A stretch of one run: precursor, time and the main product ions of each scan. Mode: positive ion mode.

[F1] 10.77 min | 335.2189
ABUNDANT (> 30 %): [85.0211,101.9780,121.0180,122.9921,149.0380,202.0600,202.9910,241.1050]
LESS ABUNDANT (10–30 %): [165.2150,317.2140]

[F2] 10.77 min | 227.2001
ABUNDANT (> 30 %): [54.9821,66.9940,81.0731,83.0011,94.9980,109.0650]
LESS ABUNDANT (10–30 %): [69.0820,97.1140,133.1580,175.0430]

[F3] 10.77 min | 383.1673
ABUNDANT (> 30 %): [109.0591,120.9341,123.0860,201.9390,202.9280,218.8870,242.0820,323.1730,327.0201,365.0690]

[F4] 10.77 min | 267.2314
ABUNDANT (> 30 %): [56.9901,68.9881,81.0111,84.9680,109.1281,121.1040,123.1480,209.0470,225.1211,249.1111]

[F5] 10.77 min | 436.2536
ABUNDANT (> 30 %): [436.2550]
LESS ABUNDANT (10–30 %): [81.0751,97.0190,102.1421,123.0790,141.1770,184.0741,202.2250,390.1740,418.1910]

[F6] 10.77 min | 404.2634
ABUNDANT (> 30 %): [99.1301,123.0740,202.1131,221.1160,223.0890,225.0080,225.9580,227.0610,241.0430,297.1360]

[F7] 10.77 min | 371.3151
ABUNDANT (> 30 %): [72.9970,91.0920,285.0410,287.0850,357.1161]
LESS ABUNDANT (10–30 %): [93.0190,123.1400,129.1120,130.0211,354.9201]

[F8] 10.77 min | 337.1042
ABUNDANT (> 30 %): [83.0200]
LESS ABUNDANT (10–30 %): [123.0530,141.0600,150.9601,159.0390,162.9100,175.0290,277.0810]
LOW ABUNDANCE (≤ 10 %): [86.9280,133.1170]

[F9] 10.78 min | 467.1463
ABUNDANT (> 30 %): [393.0470,394.1021]
LESS ABUNDANT (10–30 %): [123.0750,336.9131,411.1300,450.1160]
LOW ABUNDANCE (≤ 10 %): [180.9321,202.2031,338.0110,407.0230]

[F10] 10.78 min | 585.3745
ABUNDANT (> 30 %): [123.1010,184.0740,202.1080,216.0971,284.1160,371.2530]
LESS ABUNDANT (10–30 %): [385.2621,401.9500,467.3101,485.3810]

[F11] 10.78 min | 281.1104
ABUNDANT (> 30 %): [56.9630,73.0691,91.0110,117.0590,123.0370,133.0301,163.0130,165.0630,265.0130,266.9450]

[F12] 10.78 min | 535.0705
ABUNDANT (> 30 %): [299.0270,415.0710]
LESS ABUNDANT (10–30 %): [148.9860,167.0621,281.0710,345.0380,359.0420,503.0750]
LOW ABUNDANCE (≤ 10 %): [222.9550,239.1040]

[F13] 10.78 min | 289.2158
ABUNDANT (> 30 %): [98.9310,148.0830,166.0610]
LESS ABUNDANT (10–30 %): [108.9901,121.0731,123.1061,158.9931,163.0771,229.1010,243.1780]

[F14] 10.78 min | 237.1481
ABUNDANT (> 30 %): [57.0171,58.9591,93.0510,94.9810,108.9930,121.1160,135.0070,161.1560,163.0160,219.1670]

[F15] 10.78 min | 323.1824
ABUNDANT (> 30 %): [56.9350,95.0460,99.0210,109.1450,121.1110,123.0450,133.0690,180.9981,262.9960,305.1780]

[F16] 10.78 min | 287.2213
ABUNDANT (> 30 %): [99.0220,201.0840,202.0780]
LESS ABUNDANT (10–30 %): [69.0970,135.0031,162.0461,226.1430]
LOW ABUNDANCE (≤ 10 %): [72.9530,160.9630,213.0810]

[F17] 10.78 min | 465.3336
ABUNDANT (> 30 %): [118.9810,120.0291,123.1291,133.0360,150.8890,360.0990,360.8160,361.2101,362.0020,432.1400]

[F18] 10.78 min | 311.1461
ABUNDANT (> 30 %): [221.0000,225.0360,239.0480]
LESS ABUNDANT (10–30 %): [56.9830,72.9891,91.1071,251.2270]
LOW ABUNDANCE (≤ 10 %): [146.9890,209.1431,293.0140]

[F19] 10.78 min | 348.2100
ABUNDANT (> 30 %): [99.0741,184.0961]
LESS ABUNDANT (10–30 %): [112.9560,117.0100,202.0480,330.9970]
LOW ABUNDANCE (≤ 10 %): [56.9910,81.0610,84.0180,143.0760]

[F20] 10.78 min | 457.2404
ABUNDANT (> 30 %): [121.0960,123.0901,133.0850,137.0530,184.1150,269.1041,285.2961,347.1500,439.2381]
LESS ABUNDANT (10–30 %): [202.0900]

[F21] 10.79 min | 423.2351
ABUNDANT (> 30 %): [123.0740,143.1481,202.0320,216.0270,284.7310]
LESS ABUNDANT (10–30 %): [144.9990,284.0650,289.0661,387.0861,405.2191]

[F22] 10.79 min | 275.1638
ABUNDANT (> 30 %): [56.9260,104.9970,121.0451,123.0130,134.9741,163.1490,197.0030,201.0641,219.0210,257.1250]

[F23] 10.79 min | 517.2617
ABUNDANT (> 30 %): [123.0790,202.1631,284.7760,384.8550,450.4940,517.2540]
LESS ABUNDANT (10–30 %): [81.1030,221.1461,225.0510,284.1870]

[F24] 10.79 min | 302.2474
ABUNDANT (> 30 %): [99.0250]
LESS ABUNDANT (10–30 %): [123.0760,202.0580,213.2021]
LOW ABUNDANCE (≤ 10 %): [56.9720,67.0560,81.0141,141.0480,162.0341,284.1780]

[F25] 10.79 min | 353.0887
ABUNDANT (> 30 %): [98.9640,189.0410]
LESS ABUNDANT (10–30 %): [100.0371,121.0950,123.1070,165.0231,213.0501,221.1810,295.1080,335.2760]

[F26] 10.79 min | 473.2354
ABUNDANT (> 30 %): [123.0450,132.9510,197.0010,202.1450,216.0360,285.2990,374.4111,385.2141,426.9891,455.4541]

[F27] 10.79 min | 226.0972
ABUNDANT (> 30 %): [54.9851,83.0120]
LESS ABUNDANT (10–30 %): [72.9911]
LOW ABUNDANCE (≤ 10 %): [68.9911,95.1031,107.0390,109.0510,121.0740,151.0640,209.0681]

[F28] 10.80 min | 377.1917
ABUNDANT (> 30 %): [234.1540,377.1950]
LESS ABUNDANT (10–30 %): [55.9420,82.9990,83.9991,122.1631,124.9871,184.1110,201.9540,335.1971]

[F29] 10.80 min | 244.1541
ABUNDANT (> 30 %): [83.0960,159.8860,180.0990,226.2000]
LESS ABUNDANT (10–30 %): [56.9180,72.9641,84.9471,96.9810,163.0750,216.0100]

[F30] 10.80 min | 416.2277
ABUNDANT (> 30 %): [119.0751,120.0240,202.1210,216.1111]
LESS ABUNDANT (10–30 %): [123.0861,128.9970,345.9011]
LOW ABUNDANCE (≤ 10 %): [90.9391,111.0770,344.9830]

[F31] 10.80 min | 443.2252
ABUNDANT (> 30 %): [221.0271,238.9630]
LESS ABUNDANT (10–30 %): [133.0890,148.9620,166.9910,299.0221,355.2220]
LOW ABUNDANCE (≤ 10 %): [72.9161,118.9621,122.9721]

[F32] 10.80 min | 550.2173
ABUNDANT (> 30 %): [166.9980,222.1060,222.9600,227.0761,239.0600,240.0011,241.0661,242.0771,298.1370,370.1460]

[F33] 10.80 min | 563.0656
ABUNDANT (> 30 %): [81.0481,123.1030,133.0271,167.0280,311.0901,317.3010,474.9420,504.9250,527.2281,545.3980]

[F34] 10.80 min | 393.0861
ABUNDANT (> 30 %): [336.9510]
LESS ABUNDANT (10–30 %): [56.9381,83.0320]
LOW ABUNDANCE (≤ 10 %): [123.1440,141.0321,151.0440,221.2501,281.2500,333.2610,375.2870]

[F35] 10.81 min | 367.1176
ABUNDANT (> 30 %): [203.0090,243.9420]
LESS ABUNDANT (10–30 %): [225.9950]
LOW ABUNDANCE (≤ 10 %): [59.0201,121.0391,123.1210,145.0391,202.1580,306.9961,326.0521]

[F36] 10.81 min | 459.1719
ABUNDANT (> 30 %): [123.0350,166.9660,216.2090,222.0660,224.9730,226.0410,239.1380,246.1980,299.0651,299.9620]

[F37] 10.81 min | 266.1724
ABUNDANT (> 30 %): [57.0150,81.0741,85.0171,95.1210,109.0850,121.0540,122.9721,133.1300,225.1480,249.0770]

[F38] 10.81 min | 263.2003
ABUNDANT (> 30 %): [164.0170,221.1730]
LESS ABUNDANT (10–30 %): [163.0380,165.0480]
LOW ABUNDANCE (≤ 10 %): [56.9510,95.0600,108.9901,133.0200,149.0160,244.9740]

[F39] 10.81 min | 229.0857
ABUNDANT (> 30 %): [54.9740,69.0571,95.0630,100.0790,108.1050,109.1160]
LESS ABUNDANT (10–30 %): [81.0010,83.0711,96.0960,114.0500]

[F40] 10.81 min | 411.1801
ABUNDANT (> 30 %): [111.0231,133.0750,327.0291,369.0201]
LESS ABUNDANT (10–30 %): [80.9620,122.9890,181.0240,237.0780,273.1151,393.2101]

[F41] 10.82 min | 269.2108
ABUNDANT (> 30 %): [99.0601]
LESS ABUNDANT (10–30 %): [54.9131]
LOW ABUNDANCE (≤ 10 %): [57.0830,68.9671,81.0690,83.0400,121.0930,123.0620,165.0141,213.1050]

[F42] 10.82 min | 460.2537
ABUNDANT (> 30 %): [123.0831,149.0031,216.1760,221.1200,225.0470,226.0931,239.1090,240.0680,246.0530,300.1100]

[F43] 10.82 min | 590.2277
ABUNDANT (> 30 %): [142.0870]
LESS ABUNDANT (10–30 %): [88.0580]
LOW ABUNDANCE (≤ 10 %): [83.9841,123.0630,359.2030,449.2800,523.3541,530.2420,532.0580,564.8080]

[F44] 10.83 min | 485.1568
ABUNDANT (> 30 %): [102.0960,123.0370,184.1241,202.0181]
LESS ABUNDANT (10–30 %): [284.9440,285.3250,385.1490,439.2921,467.1840,468.1390]

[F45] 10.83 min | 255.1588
ABUNDANT (> 30 %): [56.9791,109.0800,195.1310]
LESS ABUNDANT (10–30 %): [83.0080,95.0841,123.1270,135.0720,138.9451,149.0760,151.1440]

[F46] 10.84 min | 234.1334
ABUNDANT (> 30 %): [111.0700,155.0670,173.0360,217.1020]
LESS ABUNDANT (10–30 %): [55.0000,101.0551,129.0270,147.0390,199.0100]
LOW ABUNDANCE (≤ 10 %): [71.0520]

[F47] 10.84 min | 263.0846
ABUNDANT (> 30 %): [164.0050,221.1040]
LESS ABUNDANT (10–30 %): [162.9850,165.0670]
LOW ABUNDANCE (≤ 10 %): [81.0030,95.0050,107.0400,123.1070,133.0510,245.1550]

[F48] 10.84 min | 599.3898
ABUNDANT (> 30 %): [102.1100,123.1150,184.1591,216.1210,298.0340,385.1600,499.3490]
LESS ABUNDANT (10–30 %): [202.0390,335.1930,580.9811]

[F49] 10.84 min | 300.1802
ABUNDANT (> 30 %): [123.0721,282.0891]
LESS ABUNDANT (10–30 %): [56.9991,58.0590,81.0400,102.1031,143.1070,165.0220,168.1970,216.1400]

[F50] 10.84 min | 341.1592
ABUNDANT (> 30 %): [73.0611,91.0680,99.0210,177.0211,341.1550]
LESS ABUNDANT (10–30 %): [133.1030,325.1930]
LOW ABUNDANCE (≤ 10 %): [54.9560,164.9740,324.8090]

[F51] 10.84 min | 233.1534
ABUNDANT (> 30 %): [56.9890,59.0461,95.1090,107.1300,133.0780,159.0030,177.0280,187.0880,191.0600,215.1420]

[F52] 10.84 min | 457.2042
ABUNDANT (> 30 %): [102.0451,121.0051,123.1171,133.0430,193.1290,197.0850,200.1510,245.9220,257.0800,284.7940]

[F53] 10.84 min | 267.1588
ABUNDANT (> 30 %): [56.9961,69.0340,80.9830,95.0750,98.9740,109.1030,121.0990,133.0690,149.0640,248.9890]

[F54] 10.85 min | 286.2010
ABUNDANT (> 30 %): [99.0560,201.0750,201.9861]
LESS ABUNDANT (10–30 %): [68.9870,109.0251,111.0581,113.0810,135.0540,136.0830,269.2461]

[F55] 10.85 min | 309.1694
ABUNDANT (> 30 %): [59.0340,123.0530]
LESS ABUNDANT (10–30 %): [57.0050,81.0920,144.9800,202.0530]
LOW ABUNDANCE (≤ 10 %): [102.0520,117.0110,143.0991,291.2271]

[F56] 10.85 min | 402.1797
ABUNDANT (> 30 %): [98.9570,99.9901,222.0580,225.0280,226.0660,239.0230,240.0950,296.0440]
LESS ABUNDANT (10–30 %): [221.0700,314.0110]

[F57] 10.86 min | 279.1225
ABUNDANT (> 30 %): [149.0410]
LESS ABUNDANT (10–30 %): [56.9821]
LOW ABUNDANCE (≤ 10 %): [58.9941,69.0210,81.0021,83.0780,87.0000,121.1200,133.0600,219.0610]

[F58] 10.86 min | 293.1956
ABUNDANT (> 30 %): [57.0311,81.0860,84.0931,121.0820,122.0981,123.0250,144.9730,201.9940]
LESS ABUNDANT (10–30 %): [102.1281,107.0090]

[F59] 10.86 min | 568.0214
ABUNDANT (> 30 %): [123.0780,184.0231,202.0891,284.8150,412.1490,425.9810,426.3951,526.7200,527.0941,533.1151]

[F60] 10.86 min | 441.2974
ABUNDANT (> 30 %): [99.0191,352.1280]
LESS ABUNDANT (10–30 %): [123.0990]
LOW ABUNDANCE (≤ 10 %): [102.0920,133.1060,153.1380,184.0590,202.1561,237.2241,423.1861]

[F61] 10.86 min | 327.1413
ABUNDANT (> 30 %): [98.9570,327.1390]
LESS ABUNDANT (10–30 %): [232.9261]
LOW ABUNDANCE (≤ 10 %): [95.1170,153.0740,174.9151,215.0010,229.1920,251.0590,309.1761]

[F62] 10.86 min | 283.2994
ABUNDANT (> 30 %): [88.0451,142.0531]
LESS ABUNDANT (10–30 %): [54.9491]

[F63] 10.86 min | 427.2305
ABUNDANT (> 30 %): [203.1431]
LESS ABUNDANT (10–30 %): [71.0480,121.1251,139.1451,185.0851]
LOW ABUNDANCE (≤ 10 %): [57.0020,81.0690,97.0841,149.0341,203.7780]

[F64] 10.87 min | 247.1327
ABUNDANT (> 30 %): [107.0910,109.0450,111.0770,121.1160,131.0760,159.1760,187.0341,189.1100,219.1860,229.2230]

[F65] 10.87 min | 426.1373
ABUNDANT (> 30 %): [101.0101,102.0880,123.0230,202.0501,228.8301,229.1481,268.0751,270.8781,271.2541,349.0101]

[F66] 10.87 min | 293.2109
ABUNDANT (> 30 %): [101.0711,123.0450]
LESS ABUNDANT (10–30 %): [56.9240,58.9400,81.0001,95.1080,102.1000,145.0820,148.8760,202.1060]

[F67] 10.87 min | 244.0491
ABUNDANT (> 30 %): [55.0381,83.1031,226.0970]
LESS ABUNDANT (10–30 %): [72.8900,81.0710,84.9930,159.9240,163.0830,180.1570,215.9320]

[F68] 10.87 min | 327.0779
ABUNDANT (> 30 %): [98.9710,221.0470,225.0680,239.0240]
LESS ABUNDANT (10–30 %): [81.0591,84.9620,123.0570,143.1130,202.0600,233.9070]

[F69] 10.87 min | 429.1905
ABUNDANT (> 30 %): [119.0181,133.0760,134.0591,216.1400]
LESS ABUNDANT (10–30 %): [120.1270,360.0280]
LOW ABUNDANCE (≤ 10 %): [81.0120,91.0580,98.9901,359.1900]

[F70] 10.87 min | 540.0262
ABUNDANT (> 30 %): [148.9850,184.2181,202.1290,215.9840,299.9011,300.9480,301.2980,302.0221,445.3560,476.2510]

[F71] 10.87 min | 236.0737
ABUNDANT (> 30 %): [56.9901,57.9970,94.9850,140.9881,180.1450,219.0920]
LESS ABUNDANT (10–30 %): [55.8941,105.0920,179.0911,218.1010]

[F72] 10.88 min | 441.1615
ABUNDANT (> 30 %): [99.0670,352.1520]
LESS ABUNDANT (10–30 %): [123.0131]
LOW ABUNDANCE (≤ 10 %): [133.0810,180.9320,184.1691,202.0290,315.1160,345.8400,353.0231]

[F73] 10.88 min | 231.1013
ABUNDANT (> 30 %): [185.0460]
LESS ABUNDANT (10–30 %): [169.9561,213.0600]
LOW ABUNDANCE (≤ 10 %): [56.9850,105.0190,107.1080,161.1200,171.0410,189.1171,203.0200]

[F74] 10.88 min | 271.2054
ABUNDANT (> 30 %): [55.0111,56.9911,88.0340,95.0790,98.9900,130.1091,142.0600,158.9480,197.0360,253.1190]

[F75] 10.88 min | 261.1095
ABUNDANT (> 30 %): [80.9961,121.0490,135.0060,158.8310,160.0050,177.0021,187.1850,201.0741,218.9790,243.0490]

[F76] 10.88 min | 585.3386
ABUNDANT (> 30 %): [102.0130,123.1300,184.1820,201.9611,216.1881,284.0960,371.2840,385.3560,485.4240]
LESS ABUNDANT (10–30 %): [285.1020]

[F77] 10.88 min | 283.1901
ABUNDANT (> 30 %): [88.0340,142.1091]
LESS ABUNDANT (10–30 %): [54.9321]

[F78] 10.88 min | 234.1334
ABUNDANT (> 30 %): [56.9671,179.1351]
LOW ABUNDANCE (≤ 10 %): [109.0570,121.1130,123.1130,133.0231,147.0150,161.1130,175.0970,217.1280]

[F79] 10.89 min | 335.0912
ABUNDANT (> 30 %): [121.0770,148.9491,241.0490]
LESS ABUNDANT (10–30 %): [85.0090,111.0960,123.1100,184.0721,201.9310,203.0420,317.2040]

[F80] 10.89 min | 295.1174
ABUNDANT (> 30 %): [225.1111]
LESS ABUNDANT (10–30 %): [57.0291,72.9601,91.1151,226.9720]
LOW ABUNDANCE (≤ 10 %): [85.0410,133.0491,193.0950,221.1310,277.2140]

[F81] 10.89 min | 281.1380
ABUNDANT (> 30 %): [57.0231,83.0940,90.9621,117.0960,133.1240,134.9950,163.0470,164.0690,165.0110,266.8500]

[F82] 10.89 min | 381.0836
ABUNDANT (> 30 %): [165.0121,216.9870,363.0261]
LESS ABUNDANT (10–30 %): [81.0520,83.0401,97.0930,121.1480,123.0630,233.0511]
LOW ABUNDANCE (≤ 10 %): [137.0180]

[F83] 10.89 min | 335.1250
ABUNDANT (> 30 %): [121.0310,148.9581,241.0621]
LESS ABUNDANT (10–30 %): [85.0120,123.0970,202.0460,317.2370]
LOW ABUNDANCE (≤ 10 %): [95.0751,133.0361,145.0720]

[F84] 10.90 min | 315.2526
ABUNDANT (> 30 %): [54.9940,56.9800,81.0660,90.9840,92.0711,121.0721,139.0730,149.0551,203.0880,226.0280]

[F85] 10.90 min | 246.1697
ABUNDANT (> 30 %): [54.9420,68.9811,101.0910,114.9801,161.9441]
LESS ABUNDANT (10–30 %): [72.9790,99.0411,102.0850,109.0760,217.9960]

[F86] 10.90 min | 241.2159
ABUNDANT (> 30 %): [54.9111,56.9440,69.0070,83.0230,95.0880,97.0681,105.0310,109.1460,121.0631,222.9910]

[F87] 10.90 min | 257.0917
ABUNDANT (> 30 %): [71.0720,80.9610,85.0150,94.9811,108.0400,120.9610,122.0530,123.0910,135.9321,197.2451]

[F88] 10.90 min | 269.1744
ABUNDANT (> 30 %): [54.9510,99.0230]
LESS ABUNDANT (10–30 %): [57.0261,83.0430]
LOW ABUNDANCE (≤ 10 %): [68.9560,71.0640,81.0940,95.0640,97.0960,164.9960]

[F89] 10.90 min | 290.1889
ABUNDANT (> 30 %): [57.0500,81.0560,84.0591,85.0741,99.0601,143.0930,168.0320,202.0221,242.2160,272.1880]

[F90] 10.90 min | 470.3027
ABUNDANT (> 30 %): [184.1200,424.0721,452.1870,453.1711]
LESS ABUNDANT (10–30 %): [87.0380,102.0870,133.0120,169.1661,370.3400,417.4290]

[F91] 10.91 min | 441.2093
ABUNDANT (> 30 %): [99.0481,352.1530]
LESS ABUNDANT (10–30 %): [123.1670]
LOW ABUNDANCE (≤ 10 %): [102.0120,120.9951,181.0230,196.9230,202.0841,309.1800,423.1060]

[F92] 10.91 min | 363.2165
ABUNDANT (> 30 %): [81.0151,102.0581,123.1001,143.0791,148.9900,184.0981,202.1241,216.1581,284.7851]
LESS ABUNDANT (10–30 %): [363.2191]

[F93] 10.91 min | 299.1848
ABUNDANT (> 30 %): [281.1211]
LESS ABUNDANT (10–30 %): [117.1330,164.9261]
LOW ABUNDANCE (≤ 10 %): [54.9300,56.9640,123.0880,133.1260,135.0300,162.9811,195.0231]

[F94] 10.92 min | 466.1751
ABUNDANT (> 30 %): [393.1031]
LESS ABUNDANT (10–30 %): [336.9930,449.1591]
LOW ABUNDANCE (≤ 10 %): [119.0511,362.8050,393.7761]

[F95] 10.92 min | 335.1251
ABUNDANT (> 30 %): [101.0490,121.0680,122.0960,242.0141,295.0210]
LESS ABUNDANT (10–30 %): [56.9940,84.9910,149.0750,150.9970,318.2151]

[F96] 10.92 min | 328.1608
ABUNDANT (> 30 %): [123.1250,221.0730,239.0790]
LESS ABUNDANT (10–30 %): [81.1010,85.0100,98.9650,143.1280,202.0980,224.9120,227.0230]

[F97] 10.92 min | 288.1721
ABUNDANT (> 30 %): [159.0300,215.0580]
LESS ABUNDANT (10–30 %): [56.9820,74.0000,99.0710,111.0490,201.8950,203.0440,270.2370,271.0361]

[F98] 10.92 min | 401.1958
ABUNDANT (> 30 %): [105.1160,119.0731,123.0270]
LESS ABUNDANT (10–30 %): [133.0220,383.1660]
LOW ABUNDANCE (≤ 10 %): [109.0231,137.1001,216.0630,221.0640,260.0740]

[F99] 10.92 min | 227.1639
ABUNDANT (> 30 %): [54.9880,83.0981]
LESS ABUNDANT (10–30 %): [72.9581]
LOW ABUNDANCE (≤ 10 %): [57.0160,69.0180,81.0970,95.1190,109.1081,121.0480,209.1310]

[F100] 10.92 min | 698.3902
ABUNDANT (> 30 %): [148.9960,167.0630,221.0450,225.0121,239.0760,295.1121,298.9720,369.0800]
LESS ABUNDANT (10–30 %): [102.0330,312.9960]

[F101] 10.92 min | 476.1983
ABUNDANT (> 30 %): [123.0970,202.1250,334.7520]
LESS ABUNDANT (10–30 %): [84.0630,184.1140,284.1040,298.0120,335.1050,372.1560,384.8010]

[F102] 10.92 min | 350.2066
ABUNDANT (> 30 %): [171.1451,202.1420,350.2090]
LESS ABUNDANT (10–30 %): [80.9511,98.9230,123.1601,133.0810,142.9940,148.0271,184.0220]

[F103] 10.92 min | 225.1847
ABUNDANT (> 30 %): [54.9391,81.0510]
LESS ABUNDANT (10–30 %): [79.0110,105.0540]
LOW ABUNDANCE (≤ 10 %): [56.9760,68.9860,99.0260,109.0360,123.0260,147.0231]

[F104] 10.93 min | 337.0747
ABUNDANT (> 30 %): [82.9871]
LESS ABUNDANT (10–30 %): [58.9501,87.0260,123.1230,150.9301,163.0040,174.9780,226.9460,319.3210]
LOW ABUNDANCE (≤ 10 %): [102.1291]

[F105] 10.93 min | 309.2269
ABUNDANT (> 30 %): [221.0840,225.0271,239.0840]
LESS ABUNDANT (10–30 %): [57.0131,72.9871,91.0250]
LOW ABUNDANCE (≤ 10 %): [123.0880,227.0840,251.1220,265.1300]

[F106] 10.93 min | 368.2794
ABUNDANT (> 30 %): [149.0710,167.0020,298.9720]
LESS ABUNDANT (10–30 %): [281.1270,327.0800]
LOW ABUNDANCE (≤ 10 %): [73.0080,85.0510,91.0561,225.0350,283.1190]

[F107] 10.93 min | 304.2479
ABUNDANT (> 30 %): [69.0390,111.0311,113.0210]
LESS ABUNDANT (10–30 %): [99.1100]
LOW ABUNDANCE (≤ 10 %): [73.0600,81.0820,97.0721,123.1230,212.2400,232.9490]

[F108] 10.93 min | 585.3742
ABUNDANT (> 30 %): [69.0020,130.0640,184.2311,202.0491,203.1130,216.0450,217.1041,371.3470,372.2371,391.1460]

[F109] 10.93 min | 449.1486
ABUNDANT (> 30 %): [337.0870,393.1161]
LOW ABUNDANCE (≤ 10 %): [56.9871,82.9800,119.0780,133.0280,134.0520,135.0570,297.1470,298.1220]

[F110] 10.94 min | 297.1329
ABUNDANT (> 30 %): [133.1290,134.0820]
LOW ABUNDANCE (≤ 10 %): [69.0330,81.0311,82.9970,99.0491,164.9270,165.9610,227.0160,227.9571]

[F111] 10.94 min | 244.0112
ABUNDANT (> 30 %): [54.9561,83.0660]
LESS ABUNDANT (10–30 %): [72.9680,159.8990,180.1340,216.0080,226.1750]
LOW ABUNDANCE (≤ 10 %): [81.0920,84.9491,158.0561]

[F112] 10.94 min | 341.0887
ABUNDANT (> 30 %): [72.9830,91.0151,99.0051,177.0430]
LESS ABUNDANT (10–30 %): [54.9341,133.0500,164.9730,324.7950,325.1050]
LOW ABUNDANCE (≤ 10 %): [323.0590]

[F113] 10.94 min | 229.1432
ABUNDANT (> 30 %): [100.0920,108.0160]
LESS ABUNDANT (10–30 %): [54.9871,68.9911,83.1060,95.0090,96.0670,114.0620,115.0470]
LOW ABUNDANCE (≤ 10 %): [110.1240]

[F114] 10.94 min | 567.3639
ABUNDANT (> 30 %): [123.1350,284.2330,485.2290,526.3610]
LESS ABUNDANT (10–30 %): [84.0530,201.9820,334.9951,425.8470,476.7950,549.3770]

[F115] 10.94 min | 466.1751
ABUNDANT (> 30 %): [393.0031,394.0530]
LESS ABUNDANT (10–30 %): [123.0521,337.2420,338.0610,407.2220,410.8900,449.2080,450.1060]
LOW ABUNDANCE (≤ 10 %): [414.2630]

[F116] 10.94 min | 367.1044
ABUNDANT (> 30 %): [203.0661]
LESS ABUNDANT (10–30 %): [58.9711,226.0210,243.9740]
LOW ABUNDANCE (≤ 10 %): [57.0250,85.0930,123.0750,144.9880,293.0051,307.1261]

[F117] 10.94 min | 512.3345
ABUNDANT (> 30 %): [104.1231,184.1010]
LESS ABUNDANT (10–30 %): [494.3250]
LOW ABUNDANCE (≤ 10 %): [97.0001,121.0520,123.1040,284.9970,311.2661,379.0161,388.9850]

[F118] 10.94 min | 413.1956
ABUNDANT (> 30 %): [119.0650,123.1581,133.0880,301.1830]
LESS ABUNDANT (10–30 %): [81.0670,101.0430,121.0270,128.9630,202.0440,251.2090]

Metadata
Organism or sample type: Homo sapiens
Instrument: Orbitrap Eclipse
Preparation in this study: NIST SRM 1950 plasma lipid extract, capillary nanoLC, nanoelectrospray, Orbitrap Eclipse; data-dependent MS/MS acquired in Orbitrap or linear ion trap.
Study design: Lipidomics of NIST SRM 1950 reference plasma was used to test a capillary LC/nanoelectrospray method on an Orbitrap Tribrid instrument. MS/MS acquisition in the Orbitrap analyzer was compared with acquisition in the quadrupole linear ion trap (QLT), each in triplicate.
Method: MS/MS in quadrupole linear ion trap
Material: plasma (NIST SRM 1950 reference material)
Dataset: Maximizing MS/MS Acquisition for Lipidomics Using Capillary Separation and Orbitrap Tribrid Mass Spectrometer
